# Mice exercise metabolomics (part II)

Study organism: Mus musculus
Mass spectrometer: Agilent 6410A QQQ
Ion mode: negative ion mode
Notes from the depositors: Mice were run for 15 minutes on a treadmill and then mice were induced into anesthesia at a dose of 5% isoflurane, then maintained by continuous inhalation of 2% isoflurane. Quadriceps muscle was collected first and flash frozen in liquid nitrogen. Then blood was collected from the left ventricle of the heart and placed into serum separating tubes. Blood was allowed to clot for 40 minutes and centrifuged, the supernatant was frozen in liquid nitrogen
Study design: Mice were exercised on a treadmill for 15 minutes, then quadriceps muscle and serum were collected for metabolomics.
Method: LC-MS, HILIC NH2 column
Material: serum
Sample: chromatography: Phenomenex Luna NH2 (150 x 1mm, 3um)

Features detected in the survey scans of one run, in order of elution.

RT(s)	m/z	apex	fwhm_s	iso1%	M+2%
11	417.079	1.5e3	6	-	-
12	380.982	8.1e2	34	-	-
13	447.235	7.3e2	20	-	-
14	257.054	8.7e2	5	-	-
14	205.057	7.9e2	8	-	-
15	287.104	8.2e2	8	-	-
15	261.135	7.3e2	15	-	-
16	143.075	8.9e2	73	-	-
17	211.070	1.2e3	24	-	-
20	131.000	1.0e3	7	-	-
20	113.066	9.4e2	5	-	-
20	292.897	8.8e2	20	-	-
21	205.060	7.6e2	35	-	-
21	259.121	7.4e2	17	-	-
22	156.957	1.4e3	11	-	-
22	181.000	7.6e2	4	-	-
23	261.060	8.4e2	8	-	-
23	405.212	7.9e2	16	-	-
24	175.168	1.1e3	12	-	-
24	215.097	1.0e3	25	-	-
24	352.041	8.0e2	24	-	-
24	307.196	7.3e2	17	-	-
25	185.090	9.3e2	10	-	-
25	317.164	8.6e2	16	-	-
25	259.126	8.4e2	8	-	-
25	192.907	7.7e2	12	-	-
26	274.061	1.1e3	14	-	-
27	122.971	8.9e2	6	-	-
28	261.138	9.4e2	30	-	-
30	173.082	8.6e2	43	-	-
30	409.207	7.9e2	35	-	-
31	289.130	8.8e2	7	-	-
33	225.090	1.4e3	18	-	-
33	211.076	1.1e3	9	-	-
34	175.167	1.1e3	8	-	-
34	188.945	8.0e2	10	-	-
35	192.077	1.3e3	28	-	-
35	230.992	9.8e2	39	-	-
35	215.041	8.6e2	70	-	-
36	274.060	8.7e2	6	-	-
36	194.989	8.2e2	9	-	-
37	253.025	1.5e3	24	-	-
37	259.125	8.0e2	6	-	-
38	210.923	1.4e3	8	-	-
39	156.956	1.5e3	43	-	-
39	333.169	7.3e2	10	-	-
40	352.864	8.1e2	27	-	-
41	248.058	8.8e2	18	-	-
41	113.065	8.4e2	23	-	-
42	176.935	1.0e3	36	-	-
43	275.113	1.3e3	22	-	-
43	215.103	8.1e2	9	-	-
44	130.996	1.1e3	25	-	-
44	317.158	7.6e2	21	-	-
44	375.186	7.4e2	7	-	-
45	185.159	9.0e2	52	-	-
45	259.122	7.9e2	7	-	-
45	194.062	7.5e2	57	-	-
45	234.928	7.5e2	8	-	-
46	293.182	9.9e2	31	-	-
46	185.155	8.1e2	8	-	-
47	122.973	1.4e3	35	-	-
47	361.191	7.9e2	13	-	-
47	347.174	7.7e2	27	-	-
48	253.029	1.7e3	7	-	-
48	253.222	1.4e3	45	-	-
49	211.072	1.3e3	18	-	-
50	326.038	8.0e2	7	-	-
51	255.031	1.2e3	51	-	-
51	315.153	8.7e2	8	-	-
51	254.964	8.3e2	25	-	-
52	156.960	1.3e3	10	-	-
52	325.030	9.3e2	17	-	-
52	292.898	8.0e2	12	-	-
52	204.918	8.0e2	38	-	-
52	333.165	7.9e2	12	-	-
53	225.088	1.3e3	26	-	-
53	280.995	7.9e2	6	-	-
53	347.176	7.3e2	16	-	-
54	326.035	8.8e2	8	-	-
54	197.001	8.5e2	47	-	-
54	230.996	8.2e2	6	-	-
54	289.132	8.2e2	27	-	-
54	449.237	7.7e2	8	-	-
55	318.155	8.5e2	36	-	-
55	205.056	7.9e2	17	-	-
56	132.999	8.1e2	10	-	-
57	210.926	1.3e3	7	-	-
57	211.075	1.2e3	12	-	-
57	215.096	9.0e2	14	-	-
57	248.062	8.5e2	13	-	-
58	286.105	1.3e3	21	-	-
58	175.167	1.2e3	11	-	-
58	287.110	8.6e2	14	-	-
58	473.266	7.4e2	11	-	-
59	293.184	1.1e3	28	-	-
59	132.017	8.2e2	11	-	-
60	138.946	1.2e3	75	-	-
60	389.192	7.8e2	32	-	-
61	253.025	1.5e3	48	-	-
